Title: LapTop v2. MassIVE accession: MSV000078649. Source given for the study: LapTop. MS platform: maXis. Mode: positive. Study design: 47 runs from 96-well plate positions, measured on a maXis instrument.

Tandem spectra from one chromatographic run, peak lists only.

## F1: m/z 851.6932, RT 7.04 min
93.029|0.371, 95.101|0.479, 137.061|0.400, 139.080|0.364, 145.115|0.400, 155.105|0.479, 163.118|0.421, 206.159|0.393, 207.153|0.429, 214.123|0.386,
232.023|0.457, 250.147|0.378, 294.229|0.364, 353.226|0.614, 356.213|0.407, 443.318|0.421, 445.261|0.378, 491.304|0.435, 493.350|0.371, 581.372|0.378,
671.439|0.378, 687.450|0.371, 734.472|0.435, 807.985|0.393, 848.512|0.421, 848.556|1.000, 849.558|0.843, 849.573|0.736

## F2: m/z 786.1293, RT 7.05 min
165.097|0.200, 184.073|1.000, 185.073|0.204, 202.133|0.208, 212.192|0.243, 253.155|0.220, 291.195|0.322, 292.176|0.216, 311.226|0.216, 353.243|0.235,
385.206|0.306, 441.302|0.227, 462.436|0.208, 465.349|0.223, 473.279|0.282, 481.386|0.204, 505.335|0.216, 600.375|0.212, 603.446|0.294, 621.445|0.267,
670.475|0.239, 719.501|0.216, 732.148|0.231, 735.542|0.220, 782.491|0.220, 783.490|0.498, 783.549|0.698, 784.526|0.455

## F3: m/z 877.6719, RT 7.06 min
72.079|0.394, 107.088|0.818, 155.107|0.460, 163.119|0.445, 167.071|0.482, 174.048|0.438, 184.076|0.570, 249.148|0.474, 263.137|0.664, 299.241|0.438,
304.152|0.489, 307.198|0.467, 333.204|0.599, 351.268|0.416, 363.163|0.482, 378.162|0.474, 378.336|0.394, 409.280|0.525, 410.294|0.431, 468.266|0.401,
543.311|0.438, 551.322|0.591, 563.349|0.839, 595.339|0.423, 596.341|0.474, 621.341|0.489, 873.629|0.445, 875.571|1.000

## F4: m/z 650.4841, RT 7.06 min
47.025|0.369, 99.080|0.329, 129.090|0.356, 149.057|0.423, 169.101|0.336, 179.101|0.363, 193.027|0.376, 196.122|0.356, 223.120|0.383, 254.157|0.383,
272.952|0.363, 282.195|0.369, 293.125|0.376, 324.689|0.349, 325.194|0.363, 336.150|0.369, 365.212|0.383, 384.129|0.342, 404.359|0.342, 413.382|0.389,
473.279|0.376, 517.379|0.342, 539.337|0.403, 647.448|1.000, 647.553|0.510, 647.900|0.396, 648.121|0.456, 648.433|0.765

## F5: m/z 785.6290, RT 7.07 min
111.090|0.242, 151.118|0.242, 155.107|0.285, 157.125|0.242, 181.089|0.261, 184.072|0.913, 220.071|0.246, 301.184|0.246, 313.266|0.372, 318.211|0.329,
335.116|0.251, 365.126|0.280, 365.230|0.696, 394.191|0.256, 445.267|0.367, 448.239|0.333, 462.325|0.256, 507.306|0.256, 517.303|0.362, 614.449|0.406,
628.928|0.266, 669.405|0.266, 676.379|0.324, 717.459|0.304, 721.538|0.246, 771.504|0.304, 783.495|1.000, 783.521|0.614

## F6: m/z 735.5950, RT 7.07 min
133.099|0.460, 135.078|0.380, 151.074|0.460, 155.105|0.273, 172.110|0.278, 185.006|0.283, 224.083|0.273, 248.250|0.315, 253.078|0.273, 271.161|0.278,
275.171|0.283, 322.135|0.289, 335.211|0.460, 337.117|0.273, 385.237|0.358, 423.420|0.310, 433.216|0.342, 434.262|0.299, 435.238|0.342, 437.201|0.689,
479.290|0.299, 519.351|0.294, 529.362|0.299, 649.480|0.273, 731.495|0.348, 732.472|0.273, 733.439|0.369, 733.489|1.000

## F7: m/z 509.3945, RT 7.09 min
46.044|0.641, 97.099|0.494, 105.074|0.573, 109.102|0.517, 152.063|0.494, 156.000|0.494, 175.146|0.607, 178.085|0.461, 181.123|0.651, 193.095|0.831,
193.120|0.494, 197.084|0.562, 199.102|0.562, 205.186|0.551, 207.096|0.517, 209.121|0.461, 221.154|0.551, 245.071|0.494, 251.094|0.472, 311.236|0.607,
315.160|0.483, 321.257|0.528, 322.242|0.528, 325.226|0.629, 384.214|0.629, 451.308|0.494, 507.328|0.899, 507.368|1.000

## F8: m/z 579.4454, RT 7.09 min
83.055|0.438, 95.101|0.421, 99.038|0.405, 126.016|0.430, 137.103|0.413, 141.092|0.520, 159.072|0.488, 159.118|0.479, 209.110|0.388, 221.045|0.421,
235.098|0.479, 243.210|0.405, 249.105|0.496, 265.146|0.388, 267.158|0.438, 271.138|0.438, 291.303|0.438, 302.220|0.463, 306.180|0.455, 311.748|0.471,
321.141|0.463, 349.143|0.430, 442.911|0.421, 483.368|0.719, 515.363|0.421, 561.379|0.603, 576.400|0.479, 577.401|1.000

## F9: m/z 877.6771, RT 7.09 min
97.067|0.611, 131.090|0.833, 181.083|0.600, 183.119|0.744, 184.068|1.000, 195.107|0.644, 249.156|0.700, 309.171|0.622, 353.228|0.633, 355.158|0.644,
379.230|0.589, 394.210|0.666, 400.206|0.666, 481.357|0.589, 572.309|0.644, 595.321|0.855, 601.332|0.633, 677.495|0.611, 689.457|0.756, 763.396|0.666,
857.511|0.700, 857.593|0.711, 873.575|0.722, 873.647|0.711, 874.554|0.644, 875.564|1.000, 875.671|0.644, 875.733|0.744

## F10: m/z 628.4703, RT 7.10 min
91.055|0.433, 122.047|0.454, 133.105|0.440, 172.110|0.461, 189.159|0.397, 225.179|0.397, 239.138|0.525, 248.172|0.397, 256.202|0.475, 265.198|0.397,
277.143|0.539, 317.177|0.411, 321.236|0.454, 323.671|0.426, 353.179|0.418, 358.196|0.397, 359.217|0.468, 401.233|0.404, 403.339|0.560, 439.357|0.475,
443.378|0.418, 447.295|1.000, 485.292|0.426, 585.400|0.653, 610.424|0.404, 613.873|0.418, 625.416|0.624, 626.447|0.624

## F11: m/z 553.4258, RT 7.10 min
95.057|0.353, 121.063|0.284, 131.084|0.253, 135.117|0.484, 145.094|0.500, 147.080|0.269, 151.111|0.300, 155.109|0.253, 163.113|0.274, 163.939|0.295,
169.112|0.269, 179.063|0.263, 211.091|0.363, 212.093|0.274, 217.086|0.253, 217.151|0.274, 259.193|0.258, 265.140|0.353, 283.143|0.274, 312.198|0.269,
319.119|0.269, 339.293|0.269, 491.374|0.321, 507.351|1.000, 512.811|0.258, 521.380|0.284, 549.371|0.263, 551.385|0.479

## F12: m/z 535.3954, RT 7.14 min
54.072|0.491, 93.068|0.386, 107.047|0.456, 137.142|0.816, 147.078|0.421, 161.012|0.412, 161.103|0.456, 171.114|0.439, 176.109|0.474, 201.126|0.412,
225.046|0.483, 249.110|0.474, 261.160|0.404, 263.159|0.518, 267.126|0.553, 277.149|0.509, 281.051|0.412, 363.224|0.404, 365.213|0.395, 370.265|0.474,
417.256|0.404, 442.703|0.386, 465.309|0.605, 475.319|1.000, 476.318|0.676, 493.376|0.421, 532.362|0.886, 533.375|0.500

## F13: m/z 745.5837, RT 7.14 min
125.098|0.489, 133.159|0.450, 184.078|0.411, 191.103|0.403, 203.061|0.729, 204.057|0.403, 233.145|0.489, 237.112|0.426, 255.064|0.450, 257.107|0.403,
261.169|0.411, 267.118|0.590, 301.191|0.396, 311.240|0.419, 327.231|0.403, 405.276|0.442, 419.231|0.481, 430.273|0.520, 447.261|0.527, 447.295|0.403,
463.249|0.582, 504.315|0.403, 535.267|0.481, 629.417|0.481, 742.418|0.775, 743.460|1.000, 743.500|0.667, 743.556|0.706

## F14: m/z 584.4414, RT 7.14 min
113.056|0.423, 114.991|0.406, 141.073|0.398, 153.093|0.773, 169.053|0.423, 179.108|0.520, 181.089|0.756, 182.083|0.423, 211.041|0.423, 223.129|0.651,
227.121|1.000, 227.148|0.398, 243.024|0.423, 261.148|0.642, 285.247|0.398, 289.186|0.642, 317.219|0.561, 327.303|0.406, 483.370|0.602, 517.348|0.569,
521.411|0.406, 531.781|0.464, 545.251|0.423, 547.398|0.586, 549.392|0.480, 581.378|0.512, 581.415|0.854, 582.403|0.480

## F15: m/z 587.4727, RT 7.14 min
99.045|0.216, 119.091|0.233, 123.048|0.238, 133.102|0.198, 135.080|0.198, 147.902|0.198, 153.059|0.198, 175.150|0.211, 179.111|0.225, 182.115|0.211,
191.062|0.211, 209.136|0.216, 223.084|0.255, 225.172|0.238, 245.162|0.255, 261.144|1.000, 297.184|0.220, 315.196|0.264, 317.174|0.348, 318.183|0.220,
351.187|0.225, 403.336|0.207, 489.281|0.242, 528.370|0.229, 584.399|0.357, 584.883|0.238, 585.389|0.612, 585.886|0.405

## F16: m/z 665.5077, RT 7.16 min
104.139|0.340, 121.101|0.359, 122.954|0.371, 147.123|0.522, 179.122|0.359, 188.045|0.327, 211.096|0.359, 215.156|0.334, 245.149|0.384, 291.236|0.327,
317.208|0.334, 327.184|0.327, 335.220|0.352, 343.235|0.327, 353.221|0.327, 363.285|0.352, 364.203|0.334, 377.228|0.421, 401.290|0.352, 430.305|0.409,
436.321|0.384, 473.207|0.340, 477.349|0.421, 479.349|0.334, 509.340|0.352, 523.386|0.377, 647.441|0.485, 663.457|1.000

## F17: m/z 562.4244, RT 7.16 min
97.066|0.079, 109.102|0.082, 111.078|0.074, 125.091|0.079, 165.094|0.138, 175.076|0.074, 181.089|0.074, 205.085|0.076, 221.075|0.112, 235.131|0.084,
247.102|0.088, 261.099|0.076, 261.148|0.223, 278.161|0.081, 290.795|0.099, 313.271|0.076, 324.367|0.093, 440.372|0.076, 503.351|0.085, 519.354|0.084,
523.375|0.095, 527.027|0.095, 558.668|0.079, 559.417|1.000, 559.510|0.140, 559.891|0.082, 560.225|0.087, 560.419|0.862

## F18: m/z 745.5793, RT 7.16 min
173.092|0.373, 205.152|0.340, 217.195|0.353, 220.103|0.433, 248.088|0.340, 261.109|0.547, 265.137|0.360, 281.191|0.367, 286.147|0.340, 289.128|0.347,
317.169|0.647, 339.257|0.367, 359.222|0.393, 389.220|0.493, 399.242|0.380, 419.246|0.420, 431.281|0.353, 445.260|0.387, 447.281|0.440, 487.297|0.340,
509.361|0.507, 531.314|0.373, 531.373|0.360, 547.359|0.393, 731.412|0.353, 741.475|0.407, 742.503|0.560, 743.476|1.000

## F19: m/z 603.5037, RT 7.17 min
83.078|0.427, 105.881|0.286, 127.900|0.309, 147.080|0.281, 147.119|0.286, 157.097|0.292, 175.152|0.309, 195.069|0.286, 197.124|0.303, 215.190|0.343,
228.131|0.668, 256.146|0.315, 277.148|0.556, 317.176|0.348, 321.240|0.303, 351.175|0.309, 367.245|0.303, 370.194|0.376, 403.235|0.376, 430.217|0.489,
442.344|0.320, 484.376|0.298, 532.339|0.405, 542.343|0.478, 547.347|0.331, 587.400|0.348, 589.412|0.371, 601.402|1.000

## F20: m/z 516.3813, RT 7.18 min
98.107|0.390, 107.085|0.447, 122.107|0.362, 123.047|0.369, 131.086|0.369, 133.100|0.816, 146.067|0.362, 151.114|0.411, 168.142|0.426, 175.117|0.596,
188.222|0.390, 202.119|0.638, 207.073|0.411, 230.115|0.624, 231.120|0.404, 240.247|0.383, 248.128|0.489, 257.248|0.950, 307.163|0.482, 313.271|0.546,
316.182|0.397, 456.303|1.000, 471.257|0.383, 477.327|0.418, 497.348|0.461, 504.542|0.390, 513.361|0.773, 514.356|0.447

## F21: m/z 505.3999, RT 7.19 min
95.085|0.413, 108.047|0.477, 109.104|0.449, 121.096|0.523, 123.056|0.587, 143.093|0.413, 149.094|0.523, 181.116|0.578, 182.964|0.514, 189.165|0.440,
195.060|0.422, 197.079|1.000, 197.098|0.422, 207.100|0.413, 233.121|0.504, 239.248|0.477, 249.115|0.486, 253.109|0.413, 276.201|0.413, 291.331|0.578,
293.227|0.716, 305.142|0.449, 314.208|0.440, 399.805|0.504, 451.329|0.477, 469.377|0.541, 488.463|0.642, 503.339|0.954

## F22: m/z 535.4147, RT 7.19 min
50.011|0.258, 91.051|0.247, 110.074|0.253, 131.089|0.253, 149.138|0.269, 151.111|0.274, 197.082|0.290, 207.079|0.339, 220.071|0.263, 231.003|0.247,
248.147|0.258, 264.160|0.312, 265.108|0.253, 275.092|0.269, 293.132|0.290, 309.300|0.296, 325.273|0.312, 333.197|0.269, 349.270|0.543, 423.314|0.269,
452.184|0.274, 468.051|0.253, 531.327|0.253, 532.322|0.339, 532.380|0.511, 533.349|0.511, 533.360|0.898, 533.380|1.000

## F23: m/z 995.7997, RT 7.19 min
119.087|0.062, 153.089|0.054, 171.104|0.052, 253.143|0.050, 341.278|0.053, 379.205|0.047, 465.310|0.070, 476.335|0.054, 505.349|0.096, 506.350|0.055,
507.329|0.081, 507.357|0.117, 508.341|0.069, 508.406|0.048, 509.345|1.000, 509.402|0.054, 510.351|0.231, 511.344|0.127, 512.360|0.062, 515.333|0.069,
531.329|0.077, 532.323|0.057, 535.352|0.087, 565.378|0.047, 992.633|0.068, 992.699|0.058, 993.631|0.107, 993.720|0.059

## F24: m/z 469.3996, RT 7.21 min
99.023|0.409, 109.102|0.495, 111.044|0.559, 121.100|1.000, 123.047|0.613, 123.078|0.419, 134.100|0.441, 145.103|0.441, 156.124|0.484, 157.090|0.720,
159.118|0.602, 173.145|0.516, 176.125|0.613, 183.115|0.527, 184.070|0.430, 189.129|0.484, 194.086|0.495, 215.119|0.441, 227.139|0.452, 261.051|0.419,
275.145|0.419, 293.187|0.484, 319.216|0.656, 325.137|0.441, 466.405|0.419, 466.817|0.505, 467.303|0.785, 467.333|0.430

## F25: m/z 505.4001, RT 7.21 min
107.055|0.625, 109.068|0.875, 119.087|0.687, 124.090|0.640, 135.117|0.703, 140.038|0.813, 145.072|1.000, 170.180|0.656, 175.118|0.953, 193.082|0.781,
193.118|0.750, 213.109|0.734, 215.131|0.672, 233.117|0.719, 237.121|0.781, 254.189|0.797, 259.287|0.906, 263.198|0.672, 275.201|0.719, 294.864|0.687,
301.219|0.656, 343.150|0.656, 363.251|0.719, 392.133|0.734, 447.309|0.734, 465.341|0.797, 503.350|0.797, 503.806|0.734

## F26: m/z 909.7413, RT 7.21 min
111.084|0.392, 123.115|0.371, 142.938|0.364, 145.103|0.371, 149.133|0.371, 212.172|0.371, 238.962|0.378, 247.121|0.413, 267.175|0.378, 275.211|0.399,
293.231|0.405, 324.291|0.405, 331.222|0.615, 481.356|0.426, 483.370|0.434, 509.338|0.510, 521.326|0.489, 521.370|0.462, 564.360|0.545, 579.408|0.434,
647.478|0.643, 751.538|0.364, 795.590|0.399, 800.085|0.426, 865.603|0.413, 905.549|0.489, 905.605|0.364, 907.597|1.000

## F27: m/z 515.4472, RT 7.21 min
111.082|0.400, 112.917|0.350, 121.061|0.475, 147.042|0.442, 148.122|0.408, 153.093|0.342, 157.085|0.400, 167.066|0.350, 177.079|0.342, 183.105|0.383,
209.021|0.442, 227.128|0.633, 239.100|0.375, 249.135|0.367, 310.203|0.433, 319.214|0.392, 320.226|0.367, 325.279|0.858, 330.715|0.408, 359.218|0.633,
378.329|0.425, 400.251|0.392, 400.279|0.383, 401.286|0.392, 443.369|0.358, 475.311|0.433, 486.268|0.383, 513.350|1.000

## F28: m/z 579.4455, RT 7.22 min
95.087|0.114, 97.066|0.112, 134.058|0.101, 135.082|0.205, 155.085|0.110, 176.125|0.099, 188.143|0.101, 193.124|0.110, 201.142|0.112, 219.070|0.114,
247.033|0.112, 267.119|1.000, 267.168|0.154, 276.155|0.103, 277.117|0.114, 297.133|0.099, 305.176|0.099, 313.276|0.154, 314.282|0.099, 323.096|0.108,
323.150|0.331, 324.152|0.186, 396.089|0.101, 444.861|0.103, 450.731|0.110, 576.402|0.137, 576.439|0.175, 577.406|0.323

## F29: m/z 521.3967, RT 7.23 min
54.933|0.094, 89.010|0.107, 101.053|0.091, 105.067|0.109, 106.072|0.080, 119.082|0.096, 124.046|0.085, 150.062|0.082, 154.929|0.082, 184.104|0.089,
185.130|0.089, 193.082|0.089, 209.078|1.000, 211.093|0.092, 211.122|0.082, 216.104|0.089, 249.151|0.078, 266.107|0.100, 313.274|0.250, 316.069|0.078,
364.726|0.103, 447.330|0.103, 465.328|0.094, 468.942|0.085, 494.056|0.080, 519.327|0.132, 519.367|0.225, 519.410|0.096

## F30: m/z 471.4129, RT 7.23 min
149.126|0.755, 171.131|0.849, 179.090|0.887, 197.135|0.755, 201.083|1.000, 205.121|0.849, 215.058|0.868, 218.017|0.755, 223.887|0.811, 241.026|0.774,
257.264|0.925, 269.083|0.849, 287.205|0.981, 289.183|0.755, 319.223|0.736, 321.290|0.925, 323.282|0.774, 331.290|0.830, 341.282|0.830, 373.183|0.849,
375.981|0.717, 407.316|0.849, 407.380|0.755, 410.271|0.717, 413.960|0.849, 452.083|0.849, 456.342|0.717, 469.282|0.774

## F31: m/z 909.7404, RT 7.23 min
128.078|0.273, 135.080|0.283, 221.821|0.263, 223.078|0.273, 327.256|0.278, 332.207|0.283, 333.193|0.309, 336.224|0.299, 373.221|0.268, 432.781|0.278,
437.223|0.428, 469.334|0.392, 507.338|0.474, 509.341|1.000, 511.260|0.325, 523.359|0.283, 524.364|0.386, 539.245|0.304, 587.371|0.283, 647.541|0.376,
662.386|0.314, 663.446|0.273, 683.540|0.319, 744.560|0.304, 841.528|0.309, 905.610|0.407, 906.578|0.861, 907.608|0.582

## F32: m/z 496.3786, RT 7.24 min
91.006|0.534, 95.086|0.476, 123.077|1.000, 125.098|0.864, 154.130|0.524, 169.090|0.563, 170.079|0.476, 171.096|0.553, 206.016|0.524, 207.219|0.544,
216.926|0.582, 243.121|0.505, 245.138|0.883, 245.157|0.544, 257.101|0.505, 268.177|0.612, 296.208|0.592, 305.844|0.505, 313.270|0.776, 349.240|0.515,
398.320|0.495, 477.347|0.680, 481.362|0.680, 482.369|0.854, 483.370|0.573, 483.422|0.544, 493.335|0.874, 494.346|0.709

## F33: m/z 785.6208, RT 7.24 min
157.071|0.523, 184.072|0.712, 227.122|0.409, 251.965|0.424, 301.201|0.531, 316.210|0.394, 385.242|0.576, 385.292|0.409, 388.848|0.455, 426.347|0.553,
475.285|0.508, 481.348|0.402, 487.288|0.909, 505.521|0.402, 518.369|0.394, 527.374|0.379, 533.539|0.402, 545.354|0.485, 564.407|0.417, 575.400|0.447,
602.917|0.500, 617.610|0.485, 675.444|0.462, 781.495|0.561, 781.545|0.515, 782.522|1.000, 783.508|0.963, 783.966|0.402

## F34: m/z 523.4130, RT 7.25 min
101.097|0.069, 120.104|0.077, 123.123|0.070, 147.119|0.094, 163.152|0.112, 171.101|0.121, 173.802|0.084, 199.167|0.068, 207.085|0.062, 209.079|0.260,
210.087|0.072, 211.094|1.000, 212.099|0.243, 245.081|0.062, 257.247|0.064, 265.099|0.062, 267.120|0.321, 268.127|0.069, 313.275|0.719, 314.275|0.169,
319.242|0.062, 335.214|0.062, 335.256|0.159, 346.311|0.069, 503.333|0.078, 520.358|0.064, 521.263|0.064, 521.345|0.587

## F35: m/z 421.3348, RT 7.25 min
95.021|0.806, 109.106|0.624, 119.089|0.624, 121.102|0.650, 133.063|0.403, 133.105|1.000, 157.010|0.364, 161.204|0.455, 162.099|0.896, 169.098|0.572,
227.061|0.312, 251.170|0.390, 254.991|0.481, 265.131|0.597, 279.153|0.481, 291.195|0.481, 321.139|0.650, 323.132|0.546, 323.221|0.507, 324.033|0.390,
351.183|0.494, 357.242|0.429, 381.210|0.468, 401.274|0.546, 413.685|0.403, 419.249|0.455

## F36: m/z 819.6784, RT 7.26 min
121.063|0.037, 137.060|0.037, 168.880|0.041, 173.134|0.037, 184.072|0.127, 267.155|0.038, 385.204|0.039, 415.280|0.044, 421.293|1.000, 421.363|0.059,
422.296|0.291, 423.309|0.102, 424.311|0.043, 449.333|0.079, 450.355|0.039, 521.340|0.045, 531.088|0.042, 547.319|0.047, 563.411|0.045, 629.480|0.045,
643.514|0.039, 646.407|0.043, 703.502|0.048, 719.427|0.043, 785.553|0.052, 815.542|0.051, 816.526|0.083, 817.534|0.096

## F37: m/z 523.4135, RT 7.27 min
71.991|0.078, 95.085|0.070, 109.033|0.068, 111.073|0.068, 131.991|0.065, 175.147|0.068, 193.076|0.061, 209.079|0.526, 209.117|0.064, 210.084|0.124,
211.094|1.000, 212.095|0.083, 238.187|0.063, 239.232|0.072, 257.249|0.084, 262.118|0.079, 265.103|0.137, 266.110|0.061, 267.121|0.092, 313.272|0.497,
314.279|0.225, 315.298|0.068, 337.281|0.064, 340.418|0.066, 370.249|0.065, 377.281|0.063, 393.421|0.064, 521.344|0.649

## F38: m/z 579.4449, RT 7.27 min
97.065|0.240, 105.068|0.428, 119.085|0.345, 141.078|0.275, 144.966|0.271, 147.081|0.258, 149.133|0.249, 151.121|0.288, 161.062|0.223, 181.086|0.223,
192.099|0.227, 199.122|0.232, 227.129|0.240, 249.125|0.245, 249.161|0.227, 267.125|1.000, 269.095|0.332, 323.143|0.446, 392.294|0.232, 471.209|0.262,
515.617|0.240, 521.353|0.253, 545.328|0.367, 576.392|0.485, 576.479|0.253, 577.376|0.380, 577.406|0.856, 577.455|0.293

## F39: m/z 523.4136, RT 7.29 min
107.085|0.025, 123.117|0.025, 125.097|0.037, 145.107|0.025, 171.098|0.031, 173.089|0.025, 178.930|0.025, 192.080|0.028, 209.078|0.102, 210.080|0.062,
211.094|0.430, 212.098|0.053, 216.255|0.024, 217.081|0.024, 245.145|0.062, 249.106|0.024, 257.183|0.027, 267.120|0.185, 268.122|0.032, 313.272|0.160,
314.274|0.050, 319.965|0.025, 397.300|0.027, 461.026|0.025, 485.391|0.026, 501.166|0.024, 521.345|1.000, 521.547|0.025

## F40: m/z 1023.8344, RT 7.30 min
211.094|0.024, 521.343|0.137, 522.348|0.066, 523.361|1.000, 524.363|0.294, 525.366|0.063

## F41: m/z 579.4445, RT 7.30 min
117.887|0.294, 133.100|0.335, 135.001|0.329, 149.055|0.271, 152.073|0.247, 155.112|0.318, 163.128|0.365, 165.099|0.276, 171.135|0.241, 209.071|0.247,
221.119|0.253, 228.149|0.306, 253.111|0.247, 277.130|0.271, 287.019|0.294, 297.125|0.241, 313.274|0.259, 323.182|0.471, 324.201|0.247, 331.177|0.318,
408.283|0.247, 421.883|0.253, 501.366|0.241, 537.412|0.253, 561.396|0.241, 563.391|0.241, 576.394|0.400, 577.376|1.000

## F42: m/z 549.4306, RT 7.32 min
74.943|0.184, 90.039|0.204, 105.071|0.208, 191.133|0.231, 203.146|0.239, 211.096|0.623, 229.163|0.204, 233.078|0.502, 253.143|0.188, 258.145|0.180,
268.118|0.220, 276.241|0.188, 290.110|0.224, 297.184|0.192, 298.337|0.184, 322.157|0.188, 339.288|0.494, 346.836|0.212, 419.269|0.196, 452.890|0.216,
477.059|0.184, 481.317|0.188, 494.357|0.247, 546.349|0.239, 546.449|0.196, 547.354|1.000, 547.400|0.239, 547.447|0.192

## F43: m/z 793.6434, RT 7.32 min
124.995|0.269, 184.077|1.000, 189.115|0.347, 243.166|0.269, 265.147|0.285, 275.204|0.409, 305.183|0.290, 307.142|0.306, 317.169|0.430, 321.237|0.301,
339.282|0.285, 356.228|0.274, 365.134|0.409, 435.238|0.456, 449.355|0.280, 465.250|0.285, 481.260|0.274, 481.369|0.295, 550.379|0.306, 560.159|0.269,
575.392|0.342, 635.452|0.409, 690.425|0.399, 789.486|0.575, 790.528|0.508, 790.569|0.311, 791.533|0.823, 793.651|0.886

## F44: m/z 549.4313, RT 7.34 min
83.116|0.348, 97.105|0.323, 120.951|0.329, 171.131|0.272, 191.183|0.291, 199.156|0.304, 209.080|0.297, 211.095|0.684, 219.098|0.272, 223.093|0.335,
247.149|0.272, 262.255|0.285, 266.275|0.310, 267.120|0.525, 275.125|0.317, 279.114|0.323, 293.145|0.317, 300.264|0.329, 333.197|0.272, 339.289|0.589,
340.304|0.291, 361.279|0.329, 376.255|0.279, 433.137|0.291, 493.327|0.329, 503.426|0.342, 517.841|0.279, 547.366|1.000

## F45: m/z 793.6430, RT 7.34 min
184.072|0.884, 250.118|0.314, 251.246|0.302, 259.168|0.302, 270.092|0.378, 281.107|0.331, 299.131|0.291, 303.158|0.320, 319.233|0.291, 333.255|0.308,
335.187|0.488, 338.261|0.349, 379.281|0.302, 401.266|0.360, 429.251|0.320, 462.296|0.302, 469.291|0.407, 477.346|0.302, 495.379|0.308, 501.269|0.331,
519.327|0.471, 535.291|0.610, 549.386|0.302, 617.392|0.291, 789.512|0.354, 790.528|0.628, 791.500|0.564, 791.543|1.000

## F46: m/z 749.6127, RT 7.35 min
97.068|0.722, 109.103|0.888, 121.102|0.541, 127.081|0.399, 129.984|0.391, 207.815|0.421, 217.145|0.745, 241.109|0.526, 255.185|0.391, 264.186|0.369,
266.123|0.369, 271.057|0.376, 402.237|0.519, 449.271|0.384, 449.303|0.481, 450.292|0.556, 493.252|0.384, 495.348|0.429, 546.390|0.579, 547.361|0.662,
591.408|0.384, 689.496|0.511, 713.416|0.391, 723.324|0.414, 741.016|0.444, 747.450|1.000, 747.503|0.715, 747.547|0.594

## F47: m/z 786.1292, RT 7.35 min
104.103|0.161, 166.093|0.156, 183.144|0.170, 184.076|0.795, 191.191|0.158, 227.136|0.150, 283.188|0.147, 369.267|0.164, 429.278|0.150, 441.307|0.167,
449.320|0.205, 459.299|0.158, 473.328|0.236, 475.341|0.216, 485.278|0.242, 487.289|0.228, 495.364|0.360, 549.386|0.170, 571.322|0.164, 597.402|0.153,
635.453|0.150, 709.083|0.170, 723.025|0.158, 747.499|0.176, 782.545|0.150, 783.504|0.778, 783.539|1.000, 784.537|0.481

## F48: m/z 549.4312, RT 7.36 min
129.093|0.142, 149.104|0.106, 165.128|0.095, 171.105|0.097, 171.125|0.115, 175.118|0.104, 200.153|0.122, 209.081|0.104, 211.095|0.146, 219.128|0.106,
243.204|0.106, 244.751|0.104, 245.136|0.095, 253.140|0.110, 264.167|0.099, 267.118|0.167, 304.052|0.104, 334.704|0.101, 339.288|0.257, 339.343|0.099,
340.294|0.115, 398.927|0.095, 425.703|0.095, 443.825|0.099, 446.330|0.104, 465.001|0.117, 507.335|0.178, 547.361|1.000

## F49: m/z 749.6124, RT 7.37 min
48.945|0.486, 153.128|0.690, 184.075|0.699, 200.119|0.515, 221.107|0.573, 226.136|0.495, 246.112|0.641, 255.207|0.544, 289.097|0.495, 307.153|0.583,
323.182|0.486, 327.231|0.505, 348.238|0.486, 351.142|0.525, 407.247|0.883, 419.235|0.641, 429.296|0.495, 435.259|0.486, 437.343|0.787, 510.289|0.563,
545.341|0.544, 556.536|0.505, 581.408|0.709, 630.935|0.505, 746.498|0.661, 747.431|0.835, 747.495|1.000, 747.531|0.845

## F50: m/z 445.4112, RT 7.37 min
97.067|0.333, 99.042|0.366, 105.070|0.314, 107.082|0.320, 123.115|0.307, 128.955|0.346, 133.088|0.353, 133.107|0.366, 142.076|0.333, 147.116|1.000,
148.985|0.327, 156.105|0.366, 157.101|0.320, 158.101|0.333, 161.125|0.307, 173.095|0.582, 174.101|0.614, 175.152|0.307, 187.149|0.307, 189.132|0.353,
201.122|0.379, 211.145|0.621, 217.163|0.307, 241.134|0.307, 245.158|0.320, 301.132|0.379, 427.355|0.418, 443.329|0.497

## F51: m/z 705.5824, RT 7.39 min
123.084|0.272, 161.131|0.293, 167.060|0.277, 170.084|0.375, 207.142|0.283, 209.122|0.315, 229.122|0.293, 237.124|0.326, 281.144|0.272, 291.185|0.283,
313.183|0.293, 329.097|0.272, 365.134|0.337, 379.244|0.467, 403.228|0.272, 405.179|0.321, 433.294|0.375, 449.195|0.277, 533.391|0.408, 547.358|0.424,
549.379|0.397, 589.456|0.288, 590.423|0.277, 624.388|0.288, 702.447|0.283, 702.489|0.424, 703.386|0.364, 703.461|1.000
